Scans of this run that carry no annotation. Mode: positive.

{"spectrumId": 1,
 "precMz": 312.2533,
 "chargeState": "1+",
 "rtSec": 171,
 "data": [[89.0580, 10], [90.8670, 5], [95.0750, 18], [122.9360, 6], [151.0560, 12], [162.8490, 5], [165.0690, 17], [183.1100, 100]]}

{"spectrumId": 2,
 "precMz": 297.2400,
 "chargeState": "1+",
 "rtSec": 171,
 "data": [[90.9491, 21], [137.0231, 12], [147.0960, 11], [160.8911, 18], [177.8730, 12], [208.8770, 10], [279.0050, 16], [281.0001, 100], [282.9260, 11]]}

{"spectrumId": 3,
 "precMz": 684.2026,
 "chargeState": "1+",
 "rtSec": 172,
 "data": [[121.0600, 5], [205.2200, 6], [224.9940, 31], [239.1190, 13], [280.0000, 7], [283.7760, 8], [289.0830, 6], [298.8890, 18], [340.9860, 26], [354.9160, 14], [359.0290, 17], [429.1120, 100], [478.6670, 6], [499.2910, 8], [501.2910, 7], [523.9460, 8], [548.1860, 15], [620.2361, 18]]}

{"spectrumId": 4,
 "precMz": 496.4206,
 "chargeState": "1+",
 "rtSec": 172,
 "data": [[73.0090, 25], [89.0170, 76], [177.0360, 18], [178.9190, 20], [183.9941, 57], [239.0750, 32], [271.0870, 15], [283.0890, 100], [284.1100, 22], [292.2621, 23], [375.1340, 19], [415.8300, 20], [421.3380, 17], [427.8460, 13], [451.2850, 55], [451.7210, 17], [478.2640, 26], [479.5020, 45]]}

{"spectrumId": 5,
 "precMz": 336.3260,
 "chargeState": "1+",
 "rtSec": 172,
 "data": [[84.9830, 10], [85.9960, 7], [89.0680, 76], [123.1260, 11], [136.9590, 5], [140.0390, 9], [151.0390, 100], [178.8600, 6], [191.0480, 6], [201.0030, 8], [206.7651, 11], [216.1720, 8], [221.1330, 10], [226.2251, 9], [245.3090, 15], [301.2720, 10], [318.2640, 8], [319.3571, 34]]}

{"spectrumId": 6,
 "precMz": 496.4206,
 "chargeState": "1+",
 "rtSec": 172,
 "data": [[184.1160, 6], [283.1650, 27], [375.2700, 6], [428.8300, 10], [450.6730, 4], [451.3500, 100], [465.3520, 5], [477.9881, 4], [478.3620, 28], [478.7160, 6], [479.3620, 65]]}

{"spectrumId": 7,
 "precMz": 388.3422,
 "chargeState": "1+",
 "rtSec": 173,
 "data": [[86.9770, 8], [100.9820, 15], [111.0520, 24], [122.9050, 6], [128.9520, 100], [133.0520, 59], [147.0780, 50], [177.0720, 10], [185.1940, 9], [240.9681, 6], [247.1560, 5], [248.7751, 5], [267.1481, 11], [292.7130, 8], [299.1900, 14], [347.1470, 7], [371.2350, 34], [372.3990, 5]]}

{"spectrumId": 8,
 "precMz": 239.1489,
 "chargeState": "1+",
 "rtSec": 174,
 "data": [[89.0620, 100], [111.0080, 6], [119.0550, 7], [133.0511, 63], [151.0900, 5], [159.1840, 7], [162.8740, 6], [177.2000, 12], [179.2050, 7], [180.8900, 12]]}

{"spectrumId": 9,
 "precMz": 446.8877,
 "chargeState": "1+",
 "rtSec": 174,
 "data": [[88.9610, 6], [91.0461, 13], [106.9020, 11], [174.9991, 40], [176.9520, 19], [225.1800, 8], [242.8540, 100], [243.2840, 7], [297.3310, 9], [310.8721, 36], [329.0550, 5], [332.9870, 9], [361.0250, 5], [378.8740, 4], [381.1270, 10], [400.9600, 9], [429.3230, 8], [430.1781, 16]]}

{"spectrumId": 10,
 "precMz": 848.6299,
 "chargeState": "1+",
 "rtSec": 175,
 "data": [[91.0830, 28], [117.1390, 14], [133.1161, 100], [135.0770, 13], [184.0461, 17], [226.0640, 11], [265.2460, 11], [269.7451, 21], [329.0120, 30], [341.0060, 21], [345.8690, 14], [370.9581, 15], [444.7610, 14], [490.4020, 15], [602.7260, 14], [635.4250, 12], [637.2650, 15], [775.8650, 25]]}

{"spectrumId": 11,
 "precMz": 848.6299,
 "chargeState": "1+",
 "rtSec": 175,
 "data": [[265.1170, 14], [441.2591, 6], [485.3511, 6], [576.8751, 7], [635.3541, 7], [644.7380, 9], [681.3660, 5], [712.4821, 4], [712.9070, 25], [769.5140, 4], [774.7791, 5], [780.7831, 24], [787.4790, 5], [802.5291, 10], [802.9760, 5], [830.6981, 5], [831.5490, 100], [832.3071, 5]]}

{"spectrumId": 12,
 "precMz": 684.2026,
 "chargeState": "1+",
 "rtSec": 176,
 "data": [[91.0100, 9], [220.9730, 21], [225.0710, 12], [280.9711, 9], [341.0080, 34], [354.8150, 22], [355.1351, 20], [357.8630, 13], [358.7791, 26], [359.1200, 37], [372.1310, 12], [428.7660, 15], [429.1740, 100], [479.8190, 8], [489.1460, 11], [548.5610, 16], [615.3400, 16], [668.0700, 13]]}

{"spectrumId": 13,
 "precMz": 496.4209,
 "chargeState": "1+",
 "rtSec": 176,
 "data": [[70.9980, 6], [89.0350, 11], [90.9830, 7], [133.1220, 44], [159.9000, 6], [209.0070, 9], [213.2490, 8], [220.0930, 10], [224.9670, 13], [283.1060, 100], [295.1770, 12], [375.0780, 9], [450.8960, 9], [479.3300, 6], [496.4220, 60]]}

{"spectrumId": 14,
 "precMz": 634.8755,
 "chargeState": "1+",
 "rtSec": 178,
 "data": [[132.0090, 9], [133.1300, 16], [159.0490, 10], [226.9191, 100], [273.3370, 8], [304.8980, 5], [359.9960, 8], [361.4281, 7], [362.9530, 24], [430.9180, 8], [566.3250, 6], [617.2900, 29]]}

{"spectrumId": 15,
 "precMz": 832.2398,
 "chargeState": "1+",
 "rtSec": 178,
 "data": [[148.8880, 14], [158.8391, 10], [224.7731, 6], [268.9160, 10], [285.1410, 10], [298.9220, 39], [354.7500, 8], [355.0870, 100], [355.6520, 13], [358.9890, 8], [400.9320, 7], [415.1620, 7], [425.0490, 7], [428.8710, 15], [503.2710, 8], [679.1641, 11], [815.1061, 10], [815.6740, 7]]}

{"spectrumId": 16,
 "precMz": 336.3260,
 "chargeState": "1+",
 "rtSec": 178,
 "data": [[68.9450, 7], [80.9770, 4], [84.9740, 8], [89.0970, 16], [111.0220, 9], [120.8921, 12], [133.0730, 18], [137.0990, 9], [147.9330, 8], [151.1430, 100], [158.8181, 13], [164.7940, 13], [165.2030, 13], [169.2170, 5], [183.9390, 7], [280.2971, 8], [301.3011, 21], [318.1510, 5]]}

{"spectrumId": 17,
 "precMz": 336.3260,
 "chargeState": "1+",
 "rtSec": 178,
 "data": [[151.1090, 22], [267.8310, 6], [268.8051, 4], [291.1251, 5], [291.6960, 4], [318.1581, 5], [319.3051, 100]]}

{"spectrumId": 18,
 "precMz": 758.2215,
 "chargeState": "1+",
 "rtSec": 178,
 "data": [[248.9450, 12], [264.9330, 10], [281.0171, 100], [299.0070, 14], [326.8801, 11], [341.0460, 45], [355.0781, 10], [359.0800, 9], [414.9120, 8], [429.1420, 47], [503.0651, 95], [503.6551, 10], [621.8090, 12], [678.9540, 10], [689.6800, 20], [690.7530, 35], [694.2470, 11], [711.8160, 8]]}

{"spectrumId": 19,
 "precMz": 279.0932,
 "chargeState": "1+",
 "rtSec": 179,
 "data": [[81.0031, 2], [101.1101, 1], [149.0230, 11], [164.9230, 2], [167.1220, 2], [178.0760, 2], [194.9981, 6], [201.0400, 2], [218.9540, 3], [221.2311, 1], [223.0340, 10], [232.7510, 1], [234.1030, 1], [251.0970, 12], [279.0901, 100]]}

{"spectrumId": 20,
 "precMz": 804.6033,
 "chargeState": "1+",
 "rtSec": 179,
 "data": [[89.0390, 100], [105.1430, 9], [133.1201, 73], [177.1220, 50], [220.9781, 12], [285.1800, 18], [353.1320, 7], [397.0531, 8], [415.1460, 6], [418.8771, 6], [464.5540, 14], [474.8130, 7], [584.1380, 10], [600.6690, 7], [663.7750, 9], [668.8580, 6], [690.6830, 11], [787.6221, 57]]}

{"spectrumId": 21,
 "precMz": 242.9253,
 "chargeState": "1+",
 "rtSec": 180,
 "data": [[85.0440, 7], [91.0550, 8], [107.0000, 100], [114.0271, 17], [121.0020, 9], [122.1220, 8], [162.0251, 16], [183.0560, 11], [183.9811, 8], [188.9440, 7]]}

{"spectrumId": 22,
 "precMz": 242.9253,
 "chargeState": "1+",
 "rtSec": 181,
 "data": [[107.0300, 39], [174.9200, 100], [183.0020, 17], [200.9960, 5], [201.9260, 9], [215.0750, 7], [225.0191, 11], [226.1460, 18]]}

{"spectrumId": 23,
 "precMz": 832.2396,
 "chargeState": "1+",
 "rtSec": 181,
 "data": [[220.9911, 38], [239.1320, 8], [261.1500, 8], [294.9070, 24], [295.2450, 8], [299.3480, 9], [309.0080, 7], [354.9341, 100], [355.2750, 39], [356.8120, 8], [358.6770, 7], [373.0910, 10], [400.9540, 12], [424.7900, 10], [489.1460, 8], [625.6690, 6], [724.4050, 15], [815.4290, 12]]}

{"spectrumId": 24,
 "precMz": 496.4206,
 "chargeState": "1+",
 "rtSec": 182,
 "data": [[88.9100, 6], [115.0990, 6], [138.9441, 11], [177.1560, 6], [190.0840, 4], [224.8020, 15], [235.0030, 9], [283.1930, 100], [359.7330, 13], [360.8480, 11], [409.1430, 5], [428.8630, 4], [451.3470, 9], [479.2730, 10]]}

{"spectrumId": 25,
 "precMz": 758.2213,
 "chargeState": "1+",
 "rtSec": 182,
 "data": [[248.9660, 13], [281.0180, 100], [283.0650, 7], [324.8770, 13], [340.9650, 32], [354.8520, 7], [415.0870, 34], [429.1900, 43], [502.5110, 6], [503.1310, 63], [621.7750, 6], [622.6170, 10], [622.9870, 7], [667.6730, 6], [689.6721, 17], [690.1570, 7], [690.7491, 16], [735.3550, 6]]}

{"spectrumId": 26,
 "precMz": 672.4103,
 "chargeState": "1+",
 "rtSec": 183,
 "data": [[87.0470, 26], [128.0535, 23], [139.9791, 23], [147.0970, 42], [147.1044, 100], [147.1173, 89], [221.1122, 27], [361.0096, 23], [442.3010, 27], [457.2684, 27], [482.7288, 29], [598.2577, 28]]}

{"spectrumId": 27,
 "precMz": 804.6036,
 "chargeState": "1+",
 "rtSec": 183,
 "data": [[88.9760, 85], [105.0281, 21], [130.9461, 27], [133.0140, 100], [177.1061, 15], [197.2380, 11], [249.1621, 20], [265.0600, 23], [269.2750, 11], [352.9870, 16], [373.0231, 17], [464.7540, 14], [488.7800, 10], [601.1910, 14], [643.2271, 10], [736.0330, 24], [787.6110, 37], [788.5571, 12]]}

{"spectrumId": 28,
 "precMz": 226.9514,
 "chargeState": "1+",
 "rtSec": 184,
 "data": [[84.8970, 16], [90.9481, 100], [126.0060, 5], [143.8911, 5], [158.8810, 22]]}

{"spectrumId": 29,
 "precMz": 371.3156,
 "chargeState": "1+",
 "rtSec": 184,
 "data": [[71.0610, 18], [72.9550, 6], [101.1220, 38], [111.0651, 61], [129.1051, 100], [147.1020, 53], [227.2201, 5], [268.1040, 5], [285.1370, 4], [355.0740, 5]]}

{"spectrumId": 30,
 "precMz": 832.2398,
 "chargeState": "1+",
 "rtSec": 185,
 "data": [[133.0410, 11], [221.2420, 16], [280.9281, 27], [281.2380, 10], [283.1760, 10], [289.0831, 13], [298.9590, 21], [299.2950, 15], [355.0150, 100], [415.1610, 8], [423.0231, 9], [428.9200, 8], [503.1210, 11], [509.7990, 15], [576.9890, 11], [580.7870, 12], [692.8151, 17], [788.2770, 9]]}

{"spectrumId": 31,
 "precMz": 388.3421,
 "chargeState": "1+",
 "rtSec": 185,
 "data": [[89.1060, 12], [100.9980, 11], [110.9870, 58], [129.0781, 100], [147.0250, 36], [156.0541, 4], [177.1741, 46], [205.2500, 8], [219.0100, 9], [241.2470, 16], [259.1040, 7], [259.9440, 8], [282.9420, 9], [287.8680, 7], [327.3210, 7], [371.3520, 35]]}

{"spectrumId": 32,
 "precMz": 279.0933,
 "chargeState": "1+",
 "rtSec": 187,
 "data": [[57.0460, 9], [58.9480, 9], [80.9210, 46], [90.9890, 8], [148.9080, 93], [154.1160, 7], [195.1860, 27], [201.1010, 12], [203.0720, 18], [219.0870, 37], [223.0900, 88], [232.9160, 8], [251.0040, 100]]}

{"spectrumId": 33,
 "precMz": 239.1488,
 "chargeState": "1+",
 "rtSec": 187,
 "data": [[56.9890, 6], [88.9921, 100], [91.0280, 23], [150.9430, 6], [156.8760, 5], [163.0460, 7], [177.1880, 5]]}

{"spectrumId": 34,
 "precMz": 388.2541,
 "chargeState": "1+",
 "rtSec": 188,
 "data": [[89.0110, 40], [101.0201, 18], [103.8640, 5], [110.9790, 36], [129.0710, 100], [133.1080, 44], [146.9881, 71], [149.0060, 8], [176.8850, 6], [257.9170, 6], [320.1420, 9], [328.8350, 17], [360.8570, 8], [370.1480, 8], [370.6970, 8], [371.3130, 54]]}

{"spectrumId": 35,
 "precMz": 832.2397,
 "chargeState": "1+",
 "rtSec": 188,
 "data": [[251.0300, 7], [266.9600, 12], [280.9670, 21], [340.9460, 6], [355.0820, 100], [415.1310, 7], [429.1730, 22], [503.0890, 11], [612.5710, 4], [695.7491, 10], [696.5330, 8], [764.0320, 7], [766.3650, 5], [774.7620, 5], [785.7730, 4], [808.6670, 4], [814.8730, 4], [815.4330, 6]]}

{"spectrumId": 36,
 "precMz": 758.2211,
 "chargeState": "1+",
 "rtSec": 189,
 "data": [[221.1920, 5], [248.8990, 14], [264.9960, 7], [280.9980, 100], [298.2320, 8], [299.0751, 8], [326.8820, 9], [341.0641, 44], [355.0881, 20], [415.0190, 29], [429.0750, 32], [503.0870, 93], [554.0350, 6], [608.5200, 6], [621.8470, 10], [689.7810, 37], [711.6860, 22], [735.7840, 6]]}

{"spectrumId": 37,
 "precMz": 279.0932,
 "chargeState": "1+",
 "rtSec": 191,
 "data": [[56.9810, 8], [80.8851, 27], [142.9031, 8], [149.0220, 100], [153.9800, 7], [165.0840, 9], [167.0861, 11], [178.0580, 10], [179.0371, 11], [194.9530, 11], [196.0550, 17], [200.9250, 20], [218.9910, 56], [223.0580, 69], [233.1100, 49], [238.1980, 16], [250.9671, 72], [260.9760, 9]]}

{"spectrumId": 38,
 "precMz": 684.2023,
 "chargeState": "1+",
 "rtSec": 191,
 "data": [[148.8860, 9], [220.8781, 7], [225.1091, 9], [239.2320, 5], [269.0851, 8], [284.8640, 7], [299.1630, 9], [340.9300, 8], [343.1500, 7], [355.0090, 30], [357.1440, 8], [359.0150, 38], [360.1041, 6], [429.0251, 100], [441.8110, 7], [474.8340, 7], [570.5070, 7], [584.6650, 6]]}

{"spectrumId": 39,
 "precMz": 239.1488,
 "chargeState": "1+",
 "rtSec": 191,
 "data": [[89.0300, 100], [98.8890, 5], [105.0920, 8], [110.9420, 7], [133.1550, 46], [165.1631, 9], [176.9150, 10], [185.0620, 10], [189.1900, 17]]}

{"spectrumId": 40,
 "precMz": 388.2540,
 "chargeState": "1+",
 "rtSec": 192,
 "data": [[89.0220, 6], [91.0070, 9], [100.9561, 15], [111.0380, 40], [129.1440, 100], [133.0260, 13], [147.0400, 57], [177.1750, 8], [180.9310, 7], [221.1770, 13], [239.9440, 9], [259.2921, 31], [300.8080, 7], [311.3000, 10], [315.9730, 7], [320.0070, 9], [371.4411, 65]]}

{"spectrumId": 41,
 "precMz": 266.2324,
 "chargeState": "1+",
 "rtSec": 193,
 "data": [[56.9900, 4], [99.0561, 100], [122.0650, 5], [125.0620, 4], [139.9230, 6], [153.0700, 15], [158.1430, 5], [185.2110, 5], [195.1320, 8], [203.2030, 5], [207.0560, 5], [209.1320, 11], [211.0460, 7], [238.9300, 6], [249.1390, 10], [250.2720, 6]]}

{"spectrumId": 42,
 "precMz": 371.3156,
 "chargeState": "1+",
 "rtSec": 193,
 "data": [[71.0300, 21], [72.9810, 5], [100.9880, 28], [111.0731, 62], [129.0250, 100], [147.1340, 50], [259.1420, 6], [284.9630, 4]]}

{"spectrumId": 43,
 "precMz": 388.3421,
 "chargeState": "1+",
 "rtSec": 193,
 "data": [[70.9830, 18], [87.0080, 5], [89.1220, 20], [101.0140, 7], [110.9440, 66], [128.1350, 8], [128.9430, 100], [133.0720, 15], [143.0261, 8], [146.9560, 44], [177.0710, 5], [180.0900, 6], [259.2370, 36], [320.8410, 8], [328.1260, 5], [371.0300, 7]]}

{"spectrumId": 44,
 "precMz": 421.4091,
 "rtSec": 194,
 "data": [[71.0851, 27], [85.0710, 12], [89.0301, 100], [133.1050, 33], [177.0521, 7]]}

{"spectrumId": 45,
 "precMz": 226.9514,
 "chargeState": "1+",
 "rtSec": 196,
 "data": [[84.9280, 16], [90.9501, 100], [125.9660, 11], [143.9600, 7], [145.0480, 4], [158.9460, 18]]}

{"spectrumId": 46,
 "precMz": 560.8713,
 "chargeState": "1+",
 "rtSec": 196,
 "data": [[220.9601, 27], [227.0891, 7], [288.8791, 100], [289.2050, 19], [424.7430, 15], [425.1350, 4], [448.3200, 9], [477.9880, 6]]}

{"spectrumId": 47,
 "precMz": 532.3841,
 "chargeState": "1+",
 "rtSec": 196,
 "data": [[89.0260, 34], [133.0840, 15], [164.9610, 23], [177.1390, 15], [190.9830, 14], [192.8301, 11], [204.9780, 28], [209.0810, 21], [259.0930, 19], [277.0730, 67], [315.0660, 23], [328.1110, 14], [396.8570, 27], [399.1990, 20], [403.0900, 61], [464.8440, 17], [465.7020, 17], [515.4980, 100]]}

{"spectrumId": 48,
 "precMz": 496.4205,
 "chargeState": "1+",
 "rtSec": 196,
 "data": [[89.0500, 26], [132.9860, 54], [158.9150, 11], [164.8540, 10], [177.0770, 10], [223.7910, 7], [283.2080, 100], [293.1490, 7], [300.1771, 6], [322.9910, 8], [360.9350, 12], [368.7520, 20], [374.9880, 8], [396.1940, 7], [421.2600, 13], [436.5360, 10], [478.4310, 12], [479.4370, 39]]}

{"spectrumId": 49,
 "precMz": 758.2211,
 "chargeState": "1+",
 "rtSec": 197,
 "data": [[248.9800, 9], [264.9690, 11], [280.9810, 100], [340.9920, 35], [354.9770, 20], [355.3300, 5], [414.5050, 8], [415.0240, 23], [429.1381, 48], [502.6901, 6], [503.1220, 38], [564.5860, 5], [622.8280, 8], [689.7600, 11], [690.6350, 20], [691.3951, 8], [712.5380, 5], [736.0030, 6]]}

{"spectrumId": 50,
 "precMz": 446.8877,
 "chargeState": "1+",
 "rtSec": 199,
 "data": [[90.9770, 8], [99.0480, 6], [104.9370, 4], [174.8230, 13], [211.1520, 4], [227.0920, 14], [242.8880, 100], [310.8780, 4], [311.2690, 5], [356.8490, 10], [361.0070, 5], [361.3770, 6], [429.1741, 8]]}

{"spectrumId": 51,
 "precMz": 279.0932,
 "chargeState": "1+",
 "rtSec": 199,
 "data": [[143.1860, 10], [148.0250, 9], [148.9790, 70], [164.9101, 51], [167.0500, 26], [171.1071, 6], [172.8580, 10], [191.2150, 5], [195.0660, 42], [201.0610, 9], [219.0440, 53], [223.1450, 58], [232.9000, 7], [233.7440, 10], [250.9861, 100]]}

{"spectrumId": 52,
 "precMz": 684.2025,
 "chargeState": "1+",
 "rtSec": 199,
 "data": [[89.0070, 8], [132.9820, 6], [221.0590, 9], [224.9600, 14], [226.9930, 5], [294.9310, 5], [341.1501, 21], [354.8060, 17], [355.1350, 21], [357.1360, 6], [359.0130, 31], [371.2540, 9], [385.0750, 5], [429.0930, 100], [480.5641, 4], [488.9790, 8], [615.2020, 6], [667.6241, 4]]}

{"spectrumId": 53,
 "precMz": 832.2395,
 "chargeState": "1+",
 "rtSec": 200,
 "data": [[91.0140, 7], [172.8810, 7], [177.0960, 7], [220.1240, 9], [224.9450, 6], [284.9090, 19], [294.9080, 7], [299.0580, 30], [354.9680, 100], [359.0390, 16], [400.8070, 9], [415.3820, 8], [419.3490, 6], [442.0160, 7], [459.2861, 10], [492.8130, 9], [503.2610, 10], [741.0981, 12]]}

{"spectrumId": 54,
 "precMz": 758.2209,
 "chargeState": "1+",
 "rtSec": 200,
 "data": [[248.8921, 7], [265.0590, 10], [281.0920, 100], [281.7130, 7], [313.1180, 6], [341.0190, 34], [354.8010, 8], [415.0891, 23], [429.1201, 44], [503.1570, 40], [621.8260, 9], [667.8010, 5], [684.4720, 12], [689.8690, 7], [690.7070, 10], [697.7470, 4], [701.8160, 5], [723.7750, 8]]}

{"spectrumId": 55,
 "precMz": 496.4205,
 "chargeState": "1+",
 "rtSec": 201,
 "data": [[89.1000, 19], [105.0660, 8], [133.0240, 30], [177.0260, 18], [195.1950, 6], [234.8371, 4], [271.1100, 23], [283.1690, 100], [287.7591, 6], [292.7790, 9], [293.1340, 6], [302.9350, 5], [314.9460, 5], [331.0040, 5], [375.2770, 7], [408.8000, 9], [428.4540, 8], [479.2940, 18]]}

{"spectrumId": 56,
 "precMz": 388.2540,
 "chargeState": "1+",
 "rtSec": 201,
 "data": [[89.0360, 38], [98.1170, 7], [110.9971, 17], [129.0250, 100], [133.0571, 25], [147.0110, 60], [174.9970, 11], [188.9320, 8], [241.0291, 17], [246.9740, 8], [253.0760, 7], [257.8110, 14], [259.2661, 31], [278.9760, 22], [282.9890, 11], [326.1280, 7], [371.0320, 20], [371.3840, 41]]}

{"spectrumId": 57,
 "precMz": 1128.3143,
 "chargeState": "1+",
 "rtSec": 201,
 "data": [[119.1037, 36], [147.0975, 93], [147.1049, 73], [147.1117, 100], [147.1173, 61], [243.9395, 42], [245.1647, 42], [295.7485, 47], [355.0695, 67], [363.4115, 47], [414.8445, 48], [429.0881, 56], [464.9778, 53], [1102.5222, 56], [1123.4843, 53]]}

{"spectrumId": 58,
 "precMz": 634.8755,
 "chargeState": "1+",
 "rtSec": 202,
 "data": [[91.0480, 13], [133.1590, 10], [158.9900, 14], [177.0800, 7], [209.2060, 18], [227.0521, 100], [262.7520, 5], [278.9350, 8], [362.9241, 34], [371.2520, 6], [384.9850, 7], [430.6740, 5], [540.3910, 17], [581.2950, 13], [588.7670, 7]]}

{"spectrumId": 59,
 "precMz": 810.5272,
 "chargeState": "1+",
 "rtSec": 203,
 "data": [[359.0160, 4], [398.8400, 5], [492.9920, 4], [553.3730, 5], [606.8251, 11], [674.4800, 4], [674.8810, 12], [724.8050, 5], [742.7420, 33], [743.8020, 5], [764.7310, 19], [774.7000, 8], [776.7010, 50], [777.6550, 5], [792.4540, 100], [792.7690, 83], [793.5051, 13]]}

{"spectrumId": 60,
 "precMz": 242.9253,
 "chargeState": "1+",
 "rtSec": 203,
 "data": [[90.8871, 24], [96.8640, 22], [106.9360, 100], [110.8901, 34], [123.0811, 39], [127.9690, 47], [142.0221, 39], [150.0201, 34], [158.8991, 31], [159.8590, 20], [173.0540, 22], [178.8650, 19], [182.8750, 22], [197.2110, 43], [199.0961, 27], [202.2230, 16], [219.9230, 25], [226.2131, 87]]}

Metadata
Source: Komagataella phaffii
MS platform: Orbitrap ID-X
Material: yeast cells
Method: reverse phase, positive mode, MSn (MS3) on Orbitrap ID-X
Title: Komagataella phaffii lipids RP IDX
MassIVE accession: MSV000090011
